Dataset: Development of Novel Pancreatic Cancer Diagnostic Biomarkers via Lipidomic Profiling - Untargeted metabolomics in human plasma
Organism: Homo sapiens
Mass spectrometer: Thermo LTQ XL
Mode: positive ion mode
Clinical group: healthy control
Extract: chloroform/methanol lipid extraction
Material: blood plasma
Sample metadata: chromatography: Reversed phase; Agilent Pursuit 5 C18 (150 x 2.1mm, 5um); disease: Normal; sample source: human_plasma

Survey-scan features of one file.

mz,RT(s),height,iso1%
308.294,333,1.0e6,-
83.046,334,5.2e5,-
401.344,336,5.1e5,-
429.371,337,9.8e5,-
340.356,340,1.0e6,-
366.371,342,1.0e6,-
243.287,342,1.0e6,-
675.542,344,1.7e6,40
242.283,345,5.8e6,-
701.556,350,1.6e6,-
702.560,351,6.7e5,-
442.352,353,2.3e6,23
83.046,356,4.7e5,-
149.023,356,4.6e5,-
258.278,356,2.8e7,18
378.356,356,7.1e5,-
281.171,356,5.3e5,-
209.051,356,4.6e5,-
426.356,357,2.1e6,28
536.429,357,6.3e5,-
689.558,362,4.0e5,-
756.551,364,3.5e5,-
780.552,368,8.5e5,49
756.552,374,3.5e5,-
280.161,374,2.9e5,-
663.451,376,4.0e5,-
703.572,377,2.0e6,44
806.566,382,4.6e5,48
732.552,386,3.1e5,-
494.564,386,1.4e5,-
379.352,390,2.9e6,22
782.567,390,6.8e5,46
195.035,391,1.4e5,-
259.189,393,3.1e5,-
758.566,396,9.6e5,47
259.271,403,7.7e5,-
185.092,403,4.3e5,-
209.051,403,3.2e5,-
143.067,403,5.8e5,-
143.045,403,2.6e5,-
195.035,403,2.5e5,-
205.085,403,2.2e5,-
259.189,404,5.3e5,-
272.293,404,3.0e5,-
281.171,404,2.5e5,-
808.583,407,1.8e5,-
259.281,412,4.5e5,-
83.046,413,5.7e5,-
785.586,414,6.5e5,-
259.202,414,6.3e5,-
302.143,414,4.0e5,-
301.140,415,2.4e6,-
784.581,415,1.5e6,-
810.598,415,5.6e5,-
281.171,415,4.1e5,-
742.570,416,5.5e5,-
369.350,416,8.2e5,-
61.064,418,2.7e6,-
768.587,418,1.4e6,47
279.158,420,2.4e6,19
259.189,420,8.2e5,-
794.602,420,5.4e5,-
205.085,420,4.3e5,-
731.604,420,3.0e5,-
834.598,421,3.9e5,-
209.051,421,2.7e5,-
760.583,431,9.6e5,44
185.092,436,6.6e5,-
143.046,436,4.3e5,-
810.598,436,4.3e5,44
83.046,438,8.6e5,-
143.066,439,6.6e5,-
786.598,447,7.4e5,47
281.171,451,3.3e5,-
301.140,453,1.5e6,-
259.281,453,4.0e5,-
272.294,453,7.4e5,-
149.023,453,3.6e5,-
812.614,460,5.9e5,50
421.399,460,2.3e5,-
104.114,460,1.9e5,-
480.512,464,1.6e6,34
143.045,465,4.1e5,-
301.140,468,3.4e6,-
259.281,468,4.3e5,-
281.171,469,7.1e5,-
157.083,469,3.8e5,-
302.143,469,6.1e5,-
149.023,469,4.6e5,-
279.158,470,4.6e6,16
259.189,470,1.3e6,-
195.035,470,3.8e5,-
205.085,470,8.1e5,-
759.635,476,4.1e5,-
788.614,483,6.4e5,47
185.092,486,9.0e5,-
143.045,486,5.9e5,-
83.046,487,7.7e5,-
115.014,487,2.5e5,-
259.189,492,6.2e5,-
811.666,494,3.9e5,-
157.083,497,3.9e5,-
270.315,501,6.0e6,19
149.023,504,5.3e5,-
279.158,504,4.7e6,-
205.085,504,8.7e5,-
209.051,504,6.4e5,-
259.189,504,1.3e6,-
280.161,506,7.6e5,-
286.309,507,1.9e7,-
143.045,509,5.0e5,-
287.312,509,3.8e6,-
143.050,510,5.1e5,-
647.457,519,5.3e5,-
143.045,522,5.2e5,-
508.543,525,1.7e6,36
258.278,531,3.0e6,-
259.211,531,9.9e5,-
309.202,533,5.7e5,-
301.140,536,6.6e6,17
259.201,537,1.0e6,-
281.171,538,1.4e6,-
157.083,538,6.4e5,-
143.045,538,5.8e5,-
463.446,545,6.7e6,28
813.682,548,7.6e5,48
787.667,548,3.6e5,-
122.125,548,3.6e5,-
259.200,589,9.9e5,-
259.201,604,9.8e5,-
536.575,607,4.5e5,-
280.161,614,7.7e5,-
259.201,619,9.5e5,-
259.189,624,9.8e5,-
143.067,642,2.4e6,-
149.023,657,4.8e5,-
157.083,685,8.1e5,-
259.189,701,1.2e6,-
205.085,701,9.0e5,-
413.265,755,3.9e5,-
122.125,765,3.9e5,-
122.125,789,3.5e5,-
115.014,805,3.5e5,-
533.524,810,1.6e6,36
115.014,815,3.7e5,-
157.083,823,7.1e5,-
157.079,827,7.0e5,-
122.125,836,3.4e5,-
90.976,837,3.9e5,-
90.976,842,3.4e5,-
309.202,853,8.1e5,-
157.082,853,7.6e5,-
90.976,853,4.0e5,-
122.125,868,3.8e5,-
90.976,876,3.4e5,-
90.976,887,3.6e5,-
413.264,898,4.4e5,-
301.140,898,9.8e6,17
279.158,898,4.6e6,-
115.014,898,3.6e5,-
149.023,900,4.9e5,-
157.083,907,8.0e5,-
421.219,923,3.2e5,-
369.350,948,3.8e5,-
157.083,979,7.4e5,-
122.125,979,3.4e5,-
421.219,984,3.3e5,-
90.976,989,3.9e5,-
157.080,992,7.3e5,-
413.265,1001,4.3e5,-
122.125,1013,3.6e5,-
281.171,1032,1.9e6,-
302.143,1032,1.6e6,-
157.078,1032,7.4e5,-
185.092,1035,1.5e6,-
143.045,1035,9.9e5,-
115.014,1035,4.8e5,-
195.035,1040,6.4e5,-
466.533,1042,2.0e6,31
205.085,1045,4.5e5,-
121.085,1048,1.1e6,-
226.951,1053,2.5e6,-
158.963,1053,2.2e6,-
90.976,1054,2.5e6,-
83.046,1056,4.5e6,-
157.083,1056,8.4e5,-
104.114,1059,8.3e5,-
205.074,1063,2.6e7,-
258.997,1063,2.5e6,-
147.050,1063,1.3e6,-
145.017,1063,2.3e7,-
129.039,1063,7.6e6,-
191.022,1063,4.4e6,-
177.043,1063,2.3e6,-
274.974,1063,1.4e6,-
189.097,1064,3.1e7,10
161.065,1064,6.1e6,-
206.077,1064,1.9e6,-
62.068,1081,5.2e5,-
280.161,1097,5.4e5,-
62.068,1098,5.9e5,-
280.161,1113,5.1e5,-
62.068,1119,5.6e5,-
62.068,1146,6.9e5,-
149.023,1167,6.4e5,-
